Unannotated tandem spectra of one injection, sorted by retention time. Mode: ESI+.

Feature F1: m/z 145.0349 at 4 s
84.960, 13
97.007, 6
121.966, 12
122.019, 100

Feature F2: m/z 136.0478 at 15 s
93.062, 9
94.040, 9
103.095, 8
110.035, 4
119.035, 16
136.048, 100

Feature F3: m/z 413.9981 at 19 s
163.978, 46
181.979, 28
199.990, 19
288.983, 80
306.993, 100
330.011, 5
413.999, 8

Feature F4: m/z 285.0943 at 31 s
267.083, 15
285.094, 100

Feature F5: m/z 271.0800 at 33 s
86.096, 11
189.090, 6
247.967, 31
268.288, 7
271.078, 100

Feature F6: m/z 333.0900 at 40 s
86.097, 13
115.050, 8
123.101, 7
157.061, 26
175.072, 6
183.899, 7
203.067, 8
257.321, 6
333.094, 100

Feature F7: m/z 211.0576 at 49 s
71.096, 12
84.960, 92
105.132, 12
154.954, 17
187.917, 31
188.924, 23
193.083, 25
193.930, 28
200.921, 14
205.927, 13
211.059, 100

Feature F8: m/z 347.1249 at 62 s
102.091, 19
136.062, 5
139.084, 100
196.094, 23
267.130, 10
347.124, 98

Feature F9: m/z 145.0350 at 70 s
84.960, 15
97.007, 6
117.070, 5
121.966, 5
122.019, 100

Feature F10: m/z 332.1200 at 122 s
135.004, 6
135.080, 9
152.037, 22
178.016, 100
225.155, 6
238.288, 7
260.094, 9
296.095, 7
314.106, 33
332.116, 27

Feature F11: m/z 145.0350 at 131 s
84.960, 10
97.007, 7
104.008, 5
117.070, 11
121.966, 5
122.019, 100

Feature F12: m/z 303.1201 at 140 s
54.060, 22
55.892, 22
97.134, 32
172.941, 27
212.261, 27
261.109, 100
278.016, 29

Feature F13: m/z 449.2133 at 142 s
52.036, 6
63.960, 5
70.065, 13
86.096, 13
86.912, 8
120.020, 7
184.073, 11
404.220, 9
449.214, 100

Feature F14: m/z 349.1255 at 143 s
98.016, 4
102.940, 5
104.106, 5
136.061, 35
137.066, 6
233.264, 4
291.083, 5
317.100, 7
330.155, 5
349.126, 100

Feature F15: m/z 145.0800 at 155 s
84.960, 11
97.007, 7
117.070, 13
121.966, 4
122.019, 100

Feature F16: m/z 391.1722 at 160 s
80.115, 4
82.008, 5
149.023, 8
150.011, 5
207.101, 6
236.089, 5
278.104, 5
347.147, 7
391.174, 100

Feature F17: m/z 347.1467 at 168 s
81.034, 7
136.061, 50
178.826, 8
250.246, 8
278.696, 10
347.146, 100

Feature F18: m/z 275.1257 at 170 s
82.920, 6
85.995, 6
145.925, 6
163.038, 12
178.908, 7
225.117, 7
257.117, 8
275.125, 100

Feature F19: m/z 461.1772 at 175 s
70.065, 54
84.081, 75
86.096, 91
104.107, 100
137.119, 50
146.981, 55
184.072, 72
235.976, 49
282.939, 49
407.792, 58

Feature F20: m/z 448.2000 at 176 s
55.017, 3
86.097, 7
97.919, 4
107.050, 5
109.879, 4
178.933, 4
196.852, 4
213.771, 4
251.087, 5
429.190, 6
448.201, 100

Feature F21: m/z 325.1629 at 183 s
52.048, 3
79.054, 5
81.070, 5
86.097, 3
91.054, 4
96.089, 4
102.918, 4
130.049, 4
163.037, 12
177.055, 4
184.072, 6
189.058, 4
307.150, 9
317.703, 5
325.161, 100

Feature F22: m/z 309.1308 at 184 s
67.055, 7
81.033, 10
86.096, 6
109.065, 8
169.865, 6
182.079, 8
309.130, 100

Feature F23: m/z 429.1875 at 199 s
123.080, 26
181.067, 3
233.077, 1
411.176, 1
429.187, 100

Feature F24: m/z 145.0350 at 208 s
84.960, 9
97.007, 7
117.070, 17
121.966, 6
122.019, 100

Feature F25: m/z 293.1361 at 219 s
79.055, 5
105.070, 6
107.049, 5
133.063, 6
275.126, 11
293.136, 100

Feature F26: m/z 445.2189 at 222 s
53.041, 2
62.999, 2
63.003, 3
104.107, 3
117.071, 3
182.057, 3
223.886, 3
368.064, 4
427.166, 4
445.219, 100

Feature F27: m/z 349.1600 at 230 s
50.006, 4
57.034, 5
87.044, 5
93.070, 6
114.093, 4
181.971, 5
331.148, 5
349.162, 100

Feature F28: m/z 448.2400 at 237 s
67.054, 10
69.070, 8
81.070, 13
86.930, 9
91.054, 17
93.070, 9
95.049, 12
99.915, 9
105.070, 18
107.085, 9
113.060, 8
121.065, 10
131.085, 10
133.065, 9
133.101, 9
159.080, 9
182.051, 11
184.074, 16
248.143, 9
424.935, 9
430.137, 10
448.244, 100

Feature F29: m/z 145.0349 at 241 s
84.960, 9
97.008, 7
117.070, 13
121.966, 7
122.019, 100

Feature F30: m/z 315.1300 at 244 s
55.018, 5
79.054, 5
213.102, 5
226.073, 24
227.118, 6
229.097, 23
240.090, 10
241.097, 100
241.120, 5
242.100, 6
255.112, 41
283.107, 86
284.111, 11
315.126, 6

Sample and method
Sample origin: Mus musculus
Mass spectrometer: Q Exactive
Preparation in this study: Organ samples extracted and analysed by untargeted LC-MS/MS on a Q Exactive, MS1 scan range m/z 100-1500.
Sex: female
Title: ABX 3D Mouse Plates 22-28
Tags: 3DMouse
